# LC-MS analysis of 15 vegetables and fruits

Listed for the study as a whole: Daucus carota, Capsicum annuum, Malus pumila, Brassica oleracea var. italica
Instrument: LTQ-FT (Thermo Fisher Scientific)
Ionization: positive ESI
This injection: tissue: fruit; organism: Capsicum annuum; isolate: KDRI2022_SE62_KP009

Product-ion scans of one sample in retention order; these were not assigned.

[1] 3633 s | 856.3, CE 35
mz;relative abundance
321.0;5
339.1;17
356.9;12
375.1;13
393.1;5
441.0;5
443.1;6
465.0;14
483.2;10
500.8;8
521.0;5
536.8;5
537.4;11
551.1;6
569.0;27
586.5;26
587.2;52
604.9;100
622.5;37
623.1;65
640.8;33
645.6;4
694.3;7
767.1;12
785.1;13
801.9;5
802.6;8
847.1;4

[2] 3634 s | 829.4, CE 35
mz;relative abundance
250.1;94
265.1;7
282.0;2
291.0;17
293.1;35
309.1;5
310.2;18
329.4;2
338.3;12
355.2;9
356.2;33
438.2;3
457.1;6
474.2;100
483.3;2
500.2;6
602.2;17
619.2;72
723.5;99
783.4;3
785.4;2
797.3;2
810.9;9
811.5;35

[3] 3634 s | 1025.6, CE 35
mz;relative abundance
303.2;26
357.1;58
411.5;32
413.4;26
415.5;57
430.0;28
449.3;83
471.5;62
518.4;35
531.5;68
571.4;51
577.4;33
613.6;32
637.6;61
662.9;59
681.4;100
691.4;35
706.3;51
737.4;59
743.8;35
765.2;35
825.3;40
861.4;72
863.7;39
899.5;33
981.3;37
981.9;33
1006.7;53

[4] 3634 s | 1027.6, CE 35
mz;relative abundance
379.3;16
589.9;13
599.5;5
646.9;8
655.4;8
661.7;7
665.6;11
689.1;8
693.6;12
717.8;25
719.1;8
845.3;6
847.5;12
863.0;15
865.5;26
872.3;9
901.3;31
907.1;37
995.2;100
999.7;25
1009.5;54

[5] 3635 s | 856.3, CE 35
mz;relative abundance
339.0;14
357.0;18
375.0;9
443.0;13
461.1;12
465.0;6
479.0;4
483.0;6
485.2;4
489.0;4
509.0;4
521.1;4
537.1;5
550.8;5
568.9;27
587.0;58
604.4;9
605.0;100
622.9;75
640.7;21
694.5;3
719.7;7
731.0;4
749.1;7
766.8;12
784.6;6
785.2;7
802.7;4

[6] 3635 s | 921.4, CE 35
mz;relative abundance
595.2;2
613.3;4
614.3;10
646.3;5
766.3;4
767.4;13
798.2;2
799.4;5
853.6;2
889.3;28
890.4;100
904.6;2

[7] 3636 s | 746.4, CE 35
mz;relative abundance
213.3;11
227.3;9
255.2;4
283.3;21
301.0;100
301.7;3
319.2;5
336.3;3
391.3;21
393.1;10
409.2;9
487.4;3
495.2;4
513.2;8
531.0;35
545.1;5
549.3;11
583.4;6
584.2;10
619.0;4
664.1;3
665.1;7
693.2;12
709.8;14
711.2;9
727.4;4
728.4;9
737.2;9

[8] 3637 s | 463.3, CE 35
mz;relative abundance
161.0;8
165.0;8
173.2;10
189.2;9
191.1;13
221.4;15
223.1;20
239.2;10
253.1;10
255.2;36
256.9;9
265.2;16
273.2;19
283.2;48
295.2;11
301.2;78
304.2;22
331.1;8
363.5;8
389.2;16
409.3;10
427.3;17
428.3;11
433.0;10
435.9;17
445.3;100
446.3;11
447.3;14

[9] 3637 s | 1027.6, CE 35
mz;relative abundance
302.3;40
307.1;14
325.3;45
419.0;22
429.1;40
468.4;16
479.3;56
669.6;21
717.6;73
719.8;75
721.3;12
769.5;64
829.5;26
831.7;40
852.4;48
863.5;56
881.5;14
895.9;14
941.2;83
954.9;55
974.4;40
983.5;40
995.5;100
996.8;71
1007.2;71
1008.5;13
1009.6;35

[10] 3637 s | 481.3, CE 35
mz;relative abundance
191.2;12
217.3;19
222.3;10
255.3;16
256.5;14
263.0;13
283.3;27
284.5;15
295.4;13
297.3;27
298.4;14
321.4;21
332.1;16
358.3;11
384.8;16
396.5;12
403.1;28
407.3;13
413.7;12
422.2;10
435.8;13
438.1;23
445.1;72
446.3;10
451.6;8
463.3;100
464.6;31
472.2;40

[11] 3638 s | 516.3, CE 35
mz;relative abundance
159.0;8
164.9;11
174.8;6
215.2;15
235.7;6
261.0;11
277.9;7
307.0;15
320.4;13
354.3;23
378.4;9
385.2;13
400.3;11
412.5;8
430.0;13
454.5;6
463.0;29
472.4;9
473.5;13
479.3;28
481.0;16
488.3;6
489.3;18
491.2;6
498.3;100
499.3;12
500.3;17
507.2;24

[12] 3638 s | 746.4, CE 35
mz;relative abundance
213.2;5
227.1;16
248.9;7
255.3;19
258.9;7
279.4;7
283.1;46
299.2;6
301.2;100
355.2;9
393.1;11
409.3;9
439.1;6
512.4;6
513.3;22
530.6;8
531.3;11
549.1;23
566.3;12
583.6;11
584.3;16
682.2;6
692.3;8
693.2;7
710.5;11
727.2;15
728.1;6
731.0;9

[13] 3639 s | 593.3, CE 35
mz;relative abundance
184.9;10
187.1;13
257.1;6
281.1;10
283.2;21
285.2;14
293.3;7
299.1;6
303.2;8
325.2;10
349.2;10
351.2;9
357.5;10
363.5;10
367.3;22
377.7;9
395.3;15
410.8;9
413.3;57
429.3;13
431.1;34
447.1;7
539.3;20
549.3;10
557.2;44
575.3;100
576.5;8
584.8;8

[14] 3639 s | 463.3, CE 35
mz;relative abundance
169.0;8
191.1;14
201.3;23
203.0;6
223.2;6
239.1;7
245.1;8
253.1;8
255.3;37
273.0;9
283.2;70
293.2;6
301.2;37
325.1;15
355.3;9
379.4;6
383.2;10
392.3;7
403.4;7
405.3;9
407.3;11
417.2;8
427.3;18
435.7;12
436.4;6
445.3;100
446.1;9
449.2;12

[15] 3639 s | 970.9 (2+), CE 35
mz;relative abundance
613.1;5
645.2;5
789.3;5
807.0;4
867.7;7
876.8;3
878.8;5
883.8;6
889.6;3
892.8;5
894.9;4
899.8;23
908.9;20
911.2;4
927.3;5
929.3;28
931.5;5
936.4;6
938.3;17
943.2;15
945.4;100
947.3;5
952.3;18
954.3;39
1133.5;5
1241.5;4
1277.3;5
1430.5;4

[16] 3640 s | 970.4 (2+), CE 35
mz;relative abundance
389.3;13
407.0;16
414.3;40
550.3;9
645.5;17
684.3;18
755.4;36
757.2;9
841.3;25
847.1;10
883.6;13
889.3;16
895.4;22
925.1;8
929.2;10
931.4;38
940.6;8
944.6;24
945.3;76
946.8;20
952.0;65
952.9;37
953.9;10
954.6;100
1097.2;15
1100.3;34
1134.1;9
1263.4;11

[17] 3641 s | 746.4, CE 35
mz;relative abundance
227.2;6
231.1;8
249.1;9
255.3;11
283.2;39
301.1;100
343.2;10
355.2;6
391.4;13
393.1;10
409.2;8
417.2;6
427.3;11
477.2;9
513.2;35
528.7;8
531.0;31
548.5;6
549.2;16
566.4;8
583.9;17
584.8;5
587.3;6
639.4;7
675.5;7
692.9;6
711.0;11
728.3;17

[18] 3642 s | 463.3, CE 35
mz;relative abundance
173.0;7
186.9;7
189.2;18
190.9;9
197.1;8
201.1;12
211.1;10
215.1;11
217.3;7
219.5;7
225.1;9
227.2;11
241.0;7
255.2;51
265.2;20
273.5;18
283.2;63
299.1;9
301.2;60
319.4;8
345.2;9
359.5;7
400.1;17
409.6;12
423.7;13
427.5;9
445.3;100
446.3;31

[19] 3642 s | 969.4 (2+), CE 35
mz;relative abundance
645.4;14
756.3;4
789.4;7
807.2;6
808.5;5
860.9;4
876.9;3
883.9;11
884.6;4
892.9;6
893.6;5
899.9;22
908.9;10
920.1;3
927.2;6
929.2;24
936.3;15
938.4;13
943.4;14
945.4;100
952.3;30
954.4;22
1078.3;5
1133.4;15
1209.2;4
1277.3;15
1430.5;3
1651.2;4

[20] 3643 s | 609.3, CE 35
mz;relative abundance
213.2;6
229.2;9
253.0;8
283.3;24
285.3;13
303.2;8
325.3;6
338.4;5
365.2;12
368.8;5
411.2;12
419.3;5
429.3;7
445.2;16
447.1;43
459.3;6
504.9;5
528.4;6
531.0;8
537.6;11
539.3;6
555.0;13
564.7;5
565.5;20
573.4;61
581.1;6
591.1;100
592.3;5

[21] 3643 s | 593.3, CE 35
mz;relative abundance
255.2;9
257.3;8
269.1;7
279.1;7
283.3;17
289.3;6
297.4;8
301.2;13
309.3;18
310.3;7
319.5;8
351.2;17
367.3;12
369.2;19
377.4;15
382.2;9
395.1;47
413.3;19
429.1;10
431.2;32
445.4;9
531.3;6
539.4;8
557.3;41
563.2;8
575.3;100
577.2;11
584.0;9

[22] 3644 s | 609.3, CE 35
mz;relative abundance
227.4;10
229.1;5
253.0;8
255.2;4
267.0;6
268.3;6
269.1;7
283.2;9
303.2;8
313.2;6
393.4;6
411.3;7
423.2;4
446.7;14
447.4;31
459.0;4
463.2;7
489.3;6
509.5;5
519.3;7
537.4;15
543.5;9
555.3;39
562.9;6
573.3;78
581.6;7
591.2;100
593.7;6

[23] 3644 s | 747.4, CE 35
mz;relative abundance
225.2;10
227.2;19
228.1;14
229.2;11
255.1;12
283.3;26
284.3;11
295.3;12
301.2;100
302.3;46
303.3;11
409.2;18
410.2;23
446.1;15
495.2;14
513.2;22
514.1;13
517.3;11
531.3;27
532.1;16
549.2;60
574.5;14
584.4;21
585.3;33
693.1;21
694.4;13
711.2;29
728.4;20

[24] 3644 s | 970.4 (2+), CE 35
mz;relative abundance
645.2;8
756.1;9
757.4;3
775.3;3
789.2;6
807.4;3
876.9;4
883.8;12
897.3;3
899.8;16
908.9;12
916.5;3
920.4;4
927.4;3
929.4;25
932.3;3
936.4;8
938.3;18
943.3;8
945.4;100
947.3;3
952.3;15
954.4;12
1097.3;4
1101.1;3
1132.9;4
1133.5;7
1295.5;6

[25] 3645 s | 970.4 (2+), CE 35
mz;relative abundance
305.3;30
377.3;24
414.1;34
464.5;24
467.0;22
566.6;22
629.3;37
636.2;30
643.3;21
646.3;21
672.6;22
695.3;47
746.8;19
755.7;56
814.5;24
892.3;34
929.2;54
942.6;60
944.9;82
945.6;43
954.2;100
1080.1;52
1109.2;20
1239.7;62
1241.6;28
1276.6;20
1277.2;65
1401.7;25

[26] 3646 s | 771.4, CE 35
mz;relative abundance
228.8;11
311.2;21
374.5;15
375.4;19
382.1;20
421.5;11
439.2;13
441.3;26
445.2;39
447.2;27
502.3;34
505.2;15
518.6;47
531.7;19
537.1;18
537.9;53
572.9;13
591.5;28
609.5;22
625.4;18
641.1;18
700.1;11
726.3;16
727.4;49
729.2;17
739.3;21
743.6;20
753.2;100

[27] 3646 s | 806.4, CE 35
mz;relative abundance
229.1;41
319.1;14
338.3;19
353.0;15
387.1;39
411.2;46
429.5;74
446.8;100
447.5;86
453.1;23
467.2;32
489.5;50
505.2;36
519.3;21
525.2;17
527.2;16
537.0;81
553.8;16
573.2;70
585.4;32
591.3;67
609.0;74
724.5;20
752.5;17
762.8;30
771.1;47
774.5;36
788.2;76

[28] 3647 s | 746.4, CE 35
mz;relative abundance
210.4;17
255.1;32
265.1;14
283.2;31
284.3;11
301.1;100
302.0;35
392.3;22
393.1;12
409.3;18
410.2;18
463.0;14
477.0;14
495.3;17
496.1;15
513.1;26
514.2;20
530.9;56
532.1;25
550.3;14
584.5;40
585.3;12
639.4;13
693.3;17
694.3;16
710.5;18
711.6;26
729.2;28

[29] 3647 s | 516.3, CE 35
mz;relative abundance
212.1;17
238.1;19
267.4;18
320.4;76
327.1;27
334.0;16
377.6;12
384.9;13
393.5;25
396.4;16
414.3;75
437.5;18
445.5;13
452.0;11
459.8;21
467.3;59
470.3;55
481.0;16
485.3;11
498.3;35
499.2;100

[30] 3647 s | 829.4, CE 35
mz;relative abundance
250.2;100
251.2;17
265.1;6
291.1;11
292.2;7
293.2;35
294.2;7
308.9;4
310.3;7
338.2;10
339.2;5
355.1;13
356.2;30
357.2;4
446.1;4
457.1;5
474.2;73
475.2;25
500.3;11
501.3;3
602.2;4
603.2;7
619.2;45
620.3;29
723.4;72
724.4;48
811.4;14
812.5;23

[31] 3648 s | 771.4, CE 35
mz;relative abundance
301.4;13
306.1;13
349.3;11
369.9;22
419.4;10
447.4;20
465.4;14
475.3;10
491.3;14
519.1;31
537.2;19
537.9;34
555.8;31
573.2;14
591.4;19
600.5;21
607.3;16
608.8;29
609.4;100
655.9;14
717.3;27
725.2;19
727.4;20
735.3;31
736.4;10
752.3;18
753.5;48
754.4;20

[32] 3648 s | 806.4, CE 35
mz;relative abundance
257.2;9
285.2;20
369.1;12
375.6;17
393.1;30
409.3;16
411.3;42
419.3;12
429.4;25
431.1;18
447.0;24
466.0;10
471.5;18
500.8;9
504.0;14
519.5;10
537.3;32
573.3;42
580.4;8
591.1;25
608.8;100
653.4;21
687.3;8
717.1;10
753.2;12
770.2;8
771.4;31
774.3;51

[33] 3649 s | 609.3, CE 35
mz;relative abundance
187.1;4
201.1;3
255.6;9
258.1;10
281.2;4
284.3;3
303.0;4
304.0;3
308.2;3
369.5;4
394.4;11
409.3;4
424.3;3
430.1;12
446.2;9
448.2;23
463.7;3
490.2;4
510.3;4
532.1;3
538.3;17
550.9;3
556.4;6
566.4;5
567.3;5
574.3;49
582.0;3
592.2;100

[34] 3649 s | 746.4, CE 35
mz;relative abundance
227.3;13
230.6;14
256.1;16
283.2;81
284.1;32
301.1;100
302.2;57
303.0;12
325.0;14
335.2;14
391.3;22
392.2;18
409.3;38
410.3;16
463.2;25
496.3;32
513.1;37
514.1;49
531.1;31
532.2;81
550.3;29
566.2;19
585.4;40
658.0;23
676.2;14
693.2;16
710.9;15
711.6;12

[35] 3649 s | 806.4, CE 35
mz;relative abundance
279.2;9
285.4;28
319.2;7
323.2;9
375.5;8
399.2;23
411.2;19
416.4;8
447.7;53
449.4;8
459.9;9
513.3;8
534.0;9
555.6;15
574.5;13
609.1;22
613.4;33
627.5;9
645.4;31
670.5;9
684.1;11
711.4;8
721.3;20
757.1;8
771.5;13
775.4;100
789.5;37
791.4;16

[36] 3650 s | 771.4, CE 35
mz;relative abundance
343.6;35
365.3;22
447.4;24
462.4;20
470.1;19
472.8;16
502.1;22
537.5;52
538.2;19
555.0;71
555.9;22
573.3;41
591.1;50
609.2;77
632.5;16
639.1;22
651.3;16
682.0;15
711.3;16
712.1;37
725.4;15
726.5;27
727.4;22
732.7;26
735.3;17
739.7;22
753.3;100
755.5;16

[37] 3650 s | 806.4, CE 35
mz;relative abundance
229.1;15
279.4;17
283.1;25
297.2;17
339.2;23
361.2;17
411.1;63
429.4;23
439.4;14
447.3;100
466.6;11
471.2;18
531.0;17
537.4;14
555.0;32
555.7;14
573.2;50
591.2;39
643.1;11
717.1;18
735.3;21
753.4;43
756.6;14
770.9;17
773.9;14
783.0;28
788.3;15
789.6;27

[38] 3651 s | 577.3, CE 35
mz;relative abundance
189.3;4
229.2;5
251.2;4
257.3;9
259.2;4
284.9;8
297.2;4
301.3;5
309.3;4
315.2;7
339.0;4
359.4;5
367.1;5
369.4;4
377.2;12
385.4;6
395.2;16
407.1;6
413.2;29
431.3;36
443.3;8
455.2;4
487.4;4
495.0;4
505.5;5
523.3;13
541.2;43
559.2;100

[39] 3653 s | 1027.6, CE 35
mz;relative abundance
541.4;6
604.5;28
668.3;19
701.3;7
726.9;7
730.5;8
735.4;28
820.2;43
848.6;100
890.2;13
907.5;6
938.3;10
968.6;11
996.3;17
1009.4;42
1010.0;17
1010.9;27

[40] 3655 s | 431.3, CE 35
mz;relative abundance
159.1;6
160.9;5
173.1;10
187.1;8
189.1;17
199.2;4
203.2;4
215.1;4
227.1;6
229.2;10
255.4;6
257.2;22
265.1;6
267.2;15
271.1;4
283.2;12
285.3;25
301.2;12
313.2;5
327.3;4
339.3;7
349.3;4
351.4;5
367.3;8
369.2;12
377.2;13
395.3;63
413.2;100

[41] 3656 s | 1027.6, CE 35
mz;relative abundance
301.3;16
375.2;19
416.3;11
574.5;20
700.6;88
702.5;13
715.6;13
718.2;38
719.1;42
749.4;60
775.7;46
783.4;11
812.5;26
848.4;100
866.2;37
874.3;21
895.0;26
1010.2;36
1011.3;37
1012.4;60

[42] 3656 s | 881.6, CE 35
mz;relative abundance
286.9;6
295.1;7
331.3;3
356.7;3
501.7;4
531.3;3
557.3;5
571.2;3
573.0;13
573.7;7
577.2;4
595.4;5
619.4;5
639.6;9
645.7;8
665.6;10
683.7;5
691.6;5
701.5;100
710.1;4
719.4;20
753.8;5
791.1;3
827.6;5
837.3;21
845.6;3
863.5;17
864.3;4

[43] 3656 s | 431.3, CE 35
mz;relative abundance
159.1;12
160.9;12
173.1;16
174.1;9
189.3;10
190.2;15
202.2;9
230.1;14
255.7;7
257.5;11
258.3;21
267.2;10
268.3;10
271.3;7
284.1;16
285.3;23
286.3;34
297.3;11
304.3;8
328.2;10
350.7;12
369.1;8
370.2;8
378.3;14
395.6;25
396.4;78
414.2;100
415.2;12

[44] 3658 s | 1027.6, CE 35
mz;relative abundance
487.4;11
495.4;15
565.6;26
573.4;18
576.3;13
597.4;8
683.7;11
701.5;100
703.3;28
829.9;16
847.1;5
881.4;8
951.5;8
983.6;17
995.4;16
1009.0;6
1027.5;15

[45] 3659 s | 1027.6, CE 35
mz;relative abundance
320.2;31
409.6;21
520.4;14
527.5;9
552.5;8
694.2;58
702.6;100
717.7;15
720.3;20
755.7;39
775.5;23
825.4;11
848.8;74
866.1;38
866.8;59
882.8;8
937.8;47
966.0;19
996.5;36

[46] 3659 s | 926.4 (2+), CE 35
mz;relative abundance
517.1;100
556.8;82
768.6;40
781.7;36
802.2;73
1459.6;100

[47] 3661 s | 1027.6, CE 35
mz;relative abundance
417.3;14
430.9;8
445.8;17
463.2;22
490.2;5
530.0;6
565.6;25
583.5;10
602.8;12
637.5;30
665.5;18
701.5;91
715.5;10
716.6;22
719.6;59
776.6;23
793.8;19
808.7;11
816.5;9
829.3;10
845.6;10
847.6;43
863.6;14
864.4;14
964.9;24
995.5;100
1009.3;55
1010.3;6

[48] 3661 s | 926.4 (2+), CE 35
mz;relative abundance
386.4;37
496.6;12
643.4;14
764.4;9
884.0;100
926.0;18
1199.1;10

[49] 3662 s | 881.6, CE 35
mz;relative abundance
253.2;7
306.9;8
335.5;8
357.4;8
373.4;8
385.4;12
389.3;7
432.4;8
511.4;9
524.5;7
535.8;7
553.7;11
571.6;9
601.7;7
638.2;8
665.7;11
683.3;22
701.5;100
703.2;7
719.5;26
743.3;11
803.2;6
819.4;10
837.4;42
838.5;11
845.4;14
862.8;13
863.5;34

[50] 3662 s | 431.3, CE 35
mz;relative abundance
159.1;5
163.0;5
166.1;10
176.3;5
188.1;5
189.1;8
190.2;8
191.1;10
215.0;6
229.2;8
230.1;6
255.2;8
258.3;18
265.9;5
267.5;7
268.3;12
283.5;6
285.3;19
286.2;22
301.7;5
302.4;9
351.2;8
368.5;9
378.3;9
396.2;74
413.6;17
414.3;100
415.3;7

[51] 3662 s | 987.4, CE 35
mz;relative abundance
326.3;40
377.2;66
397.4;75
413.6;100
429.5;66
577.3;58
645.7;92
825.6;51
937.5;43
950.3;52
